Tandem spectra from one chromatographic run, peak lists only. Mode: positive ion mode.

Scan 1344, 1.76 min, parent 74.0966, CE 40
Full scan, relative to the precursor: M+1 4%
mass_to_charge = { 74.097,74.060 };
intensity = { 100.0,5.8 };

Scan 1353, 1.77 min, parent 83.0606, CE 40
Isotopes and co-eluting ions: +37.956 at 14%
mass_to_charge = { 83.061,55.055 };
intensity = { 100.0,39.5 };

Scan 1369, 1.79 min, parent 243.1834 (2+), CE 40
mass_to_charge = { 424.310,345.239,324.219,304.225,302.197,243.183,227.238,215.152,202.108,193.639,193.139,173.124,145.050,143.095,133.065,128.107,123.117,123.045,107.049,105.070,102.092,95.086,85.065,84.081,81.070,67.055,62.060,57.070 };
intensity = { 3.9,11.5,3.6,4.9,27.3,79.7,5.1,3.6,14.6,4.4,35.2,3.3,7.1,4.0,9.0,4.2,33.9,9.2,4.6,3.0,100.0,3.3,10.3,10.6,17.0,4.3,10.3,8.7 };

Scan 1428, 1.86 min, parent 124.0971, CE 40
mass_to_charge = { 59.534 };
intensity = { 100.0 };

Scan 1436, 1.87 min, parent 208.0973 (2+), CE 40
mass_to_charge = { 226.043,208.098,166.087,162.092,149.060,126.022,120.081,105.070,76.039 };
intensity = { 2.3,2.5,24.9,14.7,2.4,2.1,100.0,11.6,4.9 };

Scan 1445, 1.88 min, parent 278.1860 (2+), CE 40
mass_to_charge = { 397.306,304.219,301.212,278.186,258.171,216.124,212.164,202.108,184.134,171.627,171.126,159.066,156.139,149.024,145.050,140.144,123.117,115.075,115.039,102.091,99.045,98.096,97.065,95.086,84.081,81.070,58.066,57.070 };
intensity = { 5.7,6.5,6.4,94.4,34.1,29.7,7.6,38.2,5.2,9.3,100.0,21.1,27.2,26.0,15.4,17.5,52.5,9.5,11.5,9.5,20.6,5.7,7.6,6.9,14.4,36.8,69.5,6.0 };

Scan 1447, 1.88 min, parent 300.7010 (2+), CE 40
mass_to_charge = { 304.221,300.702,283.206,283.176,250.155,240.234,217.126,216.124,202.109,193.641,193.139,177.113,159.066,145.050,143.095,133.086,123.117,115.039,114.566,102.092,99.044,89.060,84.081,81.070,67.055,62.060,58.066,57.070 };
intensity = { 13.1,79.2,11.6,100.0,19.1,11.0,14.3,44.8,43.1,32.5,81.0,17.3,29.1,26.7,36.1,40.3,68.3,18.2,18.8,90.0,32.2,91.3,30.2,53.6,16.9,25.1,22.5,16.7 };

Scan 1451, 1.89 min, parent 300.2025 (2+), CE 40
mass_to_charge = { 416.228,302.197,302.061,300.199,284.030,283.176,282.051,267.999,250.155,216.124,202.108,193.139,177.113,159.066,145.050,143.095,133.086,123.117,115.040,102.092,99.044,89.060,85.065,84.081,81.070,62.060,58.065,57.070 };
intensity = { 7.1,12.5,12.0,88.0,9.5,100.0,10.6,6.9,14.7,30.8,26.3,70.8,15.7,18.9,15.8,19.2,35.7,45.1,9.4,60.3,15.0,73.4,9.9,18.1,25.0,11.3,10.5,9.0 };

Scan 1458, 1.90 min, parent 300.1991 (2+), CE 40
mass_to_charge = { 345.239,302.196,302.061,300.200,284.031,283.176,282.052,250.155,216.123,202.108,200.021,193.139,177.113,159.066,145.050,143.095,133.087,123.117,115.039,102.092,99.044,89.060,85.065,84.081,81.070,62.060,58.065,57.070 };
intensity = { 6.8,13.9,9.3,100.0,6.4,79.2,5.9,13.8,30.2,31.1,6.0,70.8,13.5,22.0,14.8,24.0,27.3,44.4,9.1,58.8,16.1,65.8,7.1,17.7,23.6,11.7,7.8,9.2 };

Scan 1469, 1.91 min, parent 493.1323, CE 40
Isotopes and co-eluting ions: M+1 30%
mass_to_charge = { 304.243,304.209,185.079,184.074,115.841,104.107,86.097 };
intensity = { 36.1,68.5,45.6,100.0,34.5,88.4,57.6 };

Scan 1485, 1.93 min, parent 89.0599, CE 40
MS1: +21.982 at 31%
mass_to_charge = { 89.060,72.045 };
intensity = { 17.3,100.0 };

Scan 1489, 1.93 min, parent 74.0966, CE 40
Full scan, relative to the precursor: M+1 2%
mass_to_charge = { 74.097,74.060 };
intensity = { 100.0,5.7 };

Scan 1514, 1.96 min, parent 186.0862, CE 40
mass_to_charge = { 111.054,101.070,83.059 };
intensity = { 100.0,3.3,4.4 };

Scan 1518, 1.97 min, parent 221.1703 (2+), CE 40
mass_to_charge = { 380.280,302.197,301.212,258.171,221.172,202.108,193.139,181.027,171.126,161.133,151.110,148.112,145.050,140.144,133.102,123.117,123.081,119.086,105.070,102.092,95.086,85.065,84.081,81.070,67.055,62.060,58.065,57.070 };
intensity = { 11.0,12.4,16.2,55.1,100.0,29.1,9.6,29.3,71.1,13.9,9.6,9.5,14.0,34.1,7.5,67.9,7.8,10.4,13.0,81.8,15.0,17.6,12.7,36.3,9.3,14.9,78.2,16.1 };

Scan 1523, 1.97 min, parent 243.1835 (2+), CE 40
mass_to_charge = { 424.308,345.238,302.197,245.151,243.184,215.153,202.108,193.640,193.139,184.170,164.610,145.050,143.095,133.065,128.107,123.117,123.044,107.049,105.070,102.092,95.086,85.065,84.081,81.070,67.055,62.060,58.065,57.070 };
intensity = { 3.8,12.8,27.4,4.2,77.3,3.9,21.0,3.3,37.6,2.9,3.3,7.1,6.4,12.0,5.4,37.8,10.6,7.9,4.3,100.0,3.4,10.0,8.2,20.0,3.8,14.8,3.7,7.9 };

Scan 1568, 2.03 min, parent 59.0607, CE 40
mass_to_charge = { 59.061,59.049 };
intensity = { 100.0,18.7 };

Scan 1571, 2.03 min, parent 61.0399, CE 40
mass_to_charge = { 61.040,54.230 };
intensity = { 100.0,1.9 };

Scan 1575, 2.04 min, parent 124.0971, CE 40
mass_to_charge = { 107.060,101.069,60.889 };
intensity = { 95.9,100.0,85.9 };

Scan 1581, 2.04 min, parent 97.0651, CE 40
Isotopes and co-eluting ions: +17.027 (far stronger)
mass_to_charge = { 97.065,79.055,70.065,69.070,55.055 };
intensity = { 100.0,11.9,6.1,7.4,5.2 };

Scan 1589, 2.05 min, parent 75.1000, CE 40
mass_to_charge = { 75.100,58.029 };
intensity = { 100.0,8.1 };

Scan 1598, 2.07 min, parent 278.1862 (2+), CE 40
mass_to_charge = { 416.226,304.221,301.212,278.186,258.170,226.604,216.124,212.164,202.108,171.627,171.126,159.066,156.139,149.024,145.050,140.143,123.117,115.039,102.091,101.023,99.044,98.097,95.086,84.081,81.070,67.054,58.065,57.070 };
intensity = { 4.2,7.7,6.7,100.0,32.2,6.4,25.6,5.9,33.8,6.5,99.7,20.7,13.1,41.5,15.5,9.8,49.8,9.7,8.0,3.5,19.5,4.5,5.3,13.2,30.0,4.3,63.3,5.7 };

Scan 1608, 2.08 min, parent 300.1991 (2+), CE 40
mass_to_charge = { 345.239,302.196,302.062,300.199,284.032,283.176,282.053,250.155,216.124,212.069,202.108,193.640,193.139,159.066,145.050,143.095,133.086,123.117,115.039,102.092,99.044,89.060,85.065,84.081,81.070,62.060,58.065,57.070 };
intensity = { 8.8,12.6,9.2,100.0,8.9,20.7,9.2,15.6,37.8,8.8,30.3,11.0,76.3,20.8,16.7,25.2,9.5,46.9,10.0,60.4,16.9,15.7,13.8,21.3,26.0,10.1,7.2,9.9 };

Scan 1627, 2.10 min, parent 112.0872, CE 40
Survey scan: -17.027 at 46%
mass_to_charge = { 112.088,95.061,89.003,70.065 };
intensity = { 42.5,100.0,50.4,46.6 };

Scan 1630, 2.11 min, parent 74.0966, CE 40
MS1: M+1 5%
mass_to_charge = { 74.097,74.060 };
intensity = { 100.0,2.8 };

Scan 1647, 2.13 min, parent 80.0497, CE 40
mass_to_charge = { 80.050,57.178,53.039 };
intensity = { 100.0,0.7,2.2 };

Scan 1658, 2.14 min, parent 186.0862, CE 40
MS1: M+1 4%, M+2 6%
mass_to_charge = { 111.054,101.070,83.059,72.081 };
intensity = { 100.0,4.7,2.7,2.6 };

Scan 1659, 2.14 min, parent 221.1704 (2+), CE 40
mass_to_charge = { 380.283,302.198,301.213,258.170,239.096,221.171,206.162,202.108,181.027,171.126,161.133,145.050,140.144,137.060,133.102,123.117,119.086,107.086,105.070,102.092,95.086,85.065,84.081,81.070,67.055,62.060,58.065,57.070 };
intensity = { 9.6,14.5,11.7,63.5,8.6,100.0,15.1,19.4,27.8,55.9,15.8,7.7,22.9,7.5,12.6,78.7,10.8,9.2,10.4,89.4,14.1,10.6,19.0,43.3,10.8,17.1,100.0,15.1 };

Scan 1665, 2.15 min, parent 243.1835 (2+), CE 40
mass_to_charge = { 424.306,345.239,324.217,302.196,243.184,215.153,202.108,193.640,193.139,173.124,164.610,145.050,143.095,133.065,128.107,123.117,123.044,114.566,107.049,105.070,102.092,95.086,85.065,84.081,81.070,67.054,62.060,57.070 };
intensity = { 4.1,13.4,3.1,26.9,94.3,5.6,18.9,4.5,40.5,3.2,4.7,6.7,8.8,17.8,4.7,36.7,13.0,3.1,8.0,3.1,100.0,3.5,10.4,9.0,20.6,4.6,11.4,9.8 };

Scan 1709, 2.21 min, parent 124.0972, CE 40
mass_to_charge = { 96.082,94.130,79.063,57.012 };
intensity = { 96.1,100.0,88.3,86.6 };

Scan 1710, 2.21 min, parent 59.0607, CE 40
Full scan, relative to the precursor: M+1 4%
mass_to_charge = { 59.061,59.050 };
intensity = { 100.0,20.5 };

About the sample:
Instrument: Thermo Q Exactive HF-X Orbitrap
Study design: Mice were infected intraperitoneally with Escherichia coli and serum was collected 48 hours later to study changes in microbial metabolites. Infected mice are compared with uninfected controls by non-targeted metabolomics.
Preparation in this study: Serum extracted with 10 volumes ice-cold 80% methanol with 13C6-hippuric acid internal standard; HILIC (SeQuant ZIC-pHILIC) LC-MS on Q Exactive HF-X, full MS with polarity switching; pooled QC with data-dependent MS/MS.
Sample: run type: pooled QC; method: positive ion data-dependent MS/MS; material: Blood (serum); chromatography: HILIC; SeQuant ZIC- pHILIC (150 x 2.1mm,5um)
Project: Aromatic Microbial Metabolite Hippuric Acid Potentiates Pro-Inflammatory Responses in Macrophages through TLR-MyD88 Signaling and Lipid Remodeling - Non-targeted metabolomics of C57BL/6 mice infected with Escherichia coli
